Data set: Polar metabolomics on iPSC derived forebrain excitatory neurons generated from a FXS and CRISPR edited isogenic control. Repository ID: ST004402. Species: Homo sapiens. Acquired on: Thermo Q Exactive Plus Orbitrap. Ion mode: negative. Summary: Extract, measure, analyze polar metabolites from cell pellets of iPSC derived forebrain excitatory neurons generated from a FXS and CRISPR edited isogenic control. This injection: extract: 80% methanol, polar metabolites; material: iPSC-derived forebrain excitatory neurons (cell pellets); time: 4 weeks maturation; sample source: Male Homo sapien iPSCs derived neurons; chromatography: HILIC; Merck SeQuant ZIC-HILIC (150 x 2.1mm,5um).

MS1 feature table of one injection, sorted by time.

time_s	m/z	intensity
929	192.088	3.3e4
930	239.068	5.9e4
930	139.014	4.8e4
930	132.030	4.2e4
930	207.052	3.5e4
930	147.019	3.5e4
930	199.133	3.4e4
930	306.111	3.4e4
933	94.992	1.8e5
933	200.173	3.6e4
938	141.091	3.8e4
939	174.030	5.5e4
939	221.068	4.8e4
939	113.023	4.2e4
939	213.186	3.9e4
940	117.020	1.9e5
940	158.035	1.5e5
940	176.046	1.4e5
940	190.062	9.7e4
940	244.084	8.5e4
940	220.084	6.9e4
940	206.068	6.0e4
940	215.057	5.8e4
940	218.104	5.6e4
940	187.073	5.5e4
940	188.082	5.5e4
940	123.038	5.3e4
940	119.043	5.2e4
940	188.046	5.0e4
940	181.051	4.9e4
940	121.059	4.8e4
940	227.093	4.6e4
940	122.071	4.4e4
940	131.060	4.3e4
940	207.052	4.2e4
940	123.067	3.9e4
940	201.041	3.9e4
940	211.062	3.9e4
940	116.931	3.9e4
940	124.014	3.8e4
940	248.079	3.8e4
940	175.025	3.8e4
940	252.089	3.5e4
940	226.084	3.5e4
940	250.085	3.3e4
942	167.045	4.8e4
942	214.109	3.4e4
945	203.057	1.2e5
945	116.923	4.5e4
945	106.036	4.4e4
945	131.043	4.0e4
945	96.044	4.0e4
945	107.060	3.8e4
945	156.041	3.8e4
945	270.111	3.7e4
945	122.966	3.6e4
945	170.072	3.4e4
945	203.076	3.4e4
945	151.039	3.4e4
945	161.035	3.3e4
946	82.945	2.0e5
946	200.173	4.1e4
946	186.041	3.9e4
946	136.039	3.9e4
949	93.045	4.8e4
949	72.992	4.0e4
951	117.020	1.7e5
951	144.019	7.2e4
951	182.056	6.0e4
951	76.003	5.7e4
951	72.008	4.1e4
951	188.082	4.0e4
951	139.061	3.8e4
951	260.116	3.6e4
952	170.996	3.3e4
954	117.055	4.1e4
958	134.071	7.0e4
961	163.039	3.9e4
961	185.118	3.9e4
961	94.971	3.7e4
962	117.020	1.1e5
964	141.091	3.6e4
967	116.932	4.0e4
968	117.019	8.5e4
968	103.039	3.4e4
974	221.068	3.4e4
975	117.020	1.2e5
975	134.071	7.4e4
975	118.004	4.4e4
975	215.093	4.1e4
975	146.046	4.1e4
975	182.046	3.7e4
975	155.045	3.4e4
975	178.073	3.4e4
975	180.041	3.3e4
975	120.971	3.3e4
977	215.057	3.9e4
977	168.041	3.4e4
984	117.020	8.7e4
984	97.003	4.9e4
